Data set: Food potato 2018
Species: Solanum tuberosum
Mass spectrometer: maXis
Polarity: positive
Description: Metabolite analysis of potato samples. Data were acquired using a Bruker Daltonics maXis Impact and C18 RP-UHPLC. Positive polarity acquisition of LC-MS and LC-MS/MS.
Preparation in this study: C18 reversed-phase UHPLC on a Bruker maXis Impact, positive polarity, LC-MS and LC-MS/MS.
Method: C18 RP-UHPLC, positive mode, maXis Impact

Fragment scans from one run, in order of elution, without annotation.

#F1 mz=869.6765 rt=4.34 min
```text
866.5133	999
867.5173	522
514.3157	99
245.1240	91
509.2713	68
252.1309	60
86.0958	53
344.1923	46
270.1413	44
217.1280	44
228.1312	43
515.3192	36
673.3776	35
213.1526	32
129.0998	32
746.9260	32
265.1488	31
185.1617	28
737.9221	26
215.1350	26
245.1802	26
772.4493	25
542.2510	25
120.0791	25
282.1792	22
169.0960	21
```

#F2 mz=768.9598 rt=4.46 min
```text
245.1823	999
169.0946	840
86.0956	838
282.1782	639
646.8715	547
173.1252	525
590.3314	511
554.8100	498
526.3533	477
647.3732	440
590.8312	358
201.1202	310
254.1834	229
555.3184	204
141.1019	202
246.1849	171
199.1780	161
227.1747	160
647.8761	158
395.2621	153
580.3751	147
506.2837	139
283.1840	122
498.2726	122
412.2815	120
633.3767	120
572.2910	119
487.2113	118
591.3289	115
129.1001	107
703.9138	105
367.2678	105
316.1446	104
527.3451	104
170.0976	103
632.8770	103
```

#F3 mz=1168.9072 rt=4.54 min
```text
673.3796	999
900.5034	948
999.5690	802
1168.9075	766
772.4473	609
228.1311	606
1112.6526	490
542.2497	443
901.5030	413
1000.5726	363
357.1723	340
674.3816	335
1139.9930	255
487.3174	251
1113.6550	251
655.3325	250
1139.4939	241
1009.4519	214
616.3575	204
773.4482	201
1009.9555	200
260.1933	192
1074.9717	190
147.1106	184
1075.4758	166
373.2762	162
883.4781	149
471.2120	147
952.4327	146
952.9401	145
315.1257	138
1140.4946	134
443.1843	132
756.3792	129
1001.5754	127
1075.9679	125
```

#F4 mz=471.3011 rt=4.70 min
```text
102.0901	999
471.2985	529
123.1155	331
140.0668	148
128.1059	126
424.3053	88
302.1876	53
```

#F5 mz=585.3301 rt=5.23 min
```text
216.1191	999
585.3298	277
123.1148	206
124.0800	157
133.0823	112
131.0877	107
217.1205	104
159.0659	74
153.1019	66
102.0658	54
168.1036	52
371.2113	52
176.0920	49
177.1065	49
146.0959	44
```

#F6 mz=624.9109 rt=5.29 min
```text
622.0205	999
623.0233	157
539.9993	112
477.9832	38
558.0101	34
393.9653	24
475.9885	22
```

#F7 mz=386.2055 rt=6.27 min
```text
313.1155	999
83.0486	183
257.0533	161
175.0123	151
314.1207	136
227.0426	85
283.1017	65
369.1769	54
147.1140	40
176.0156	38
```

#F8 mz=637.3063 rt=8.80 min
```text
637.3040	999
449.1472	228
581.2460	71
147.1130	52
450.1519	43
```

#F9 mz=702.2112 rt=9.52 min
```text
355.0688	999
299.0616	703
359.0279	570
223.0631	468
356.0682	386
285.0074	379
371.1003	353
429.0906	228
225.0419	195
300.0645	177
360.0318	169
357.0656	165
430.0888	162
372.0974	157
281.0481	156
167.0547	131
341.0153	114
149.0430	105
301.0569	92
373.0884	92
91.0570	87
73.0471	86
361.0245	84
286.0098	78
297.0819	71
203.0483	68
445.1188	68
287.0041	61
431.0922	60
224.0647	56
365.1065	55
266.9980	53
282.0539	52
342.0167	47
303.0204	46
362.0240	45
```
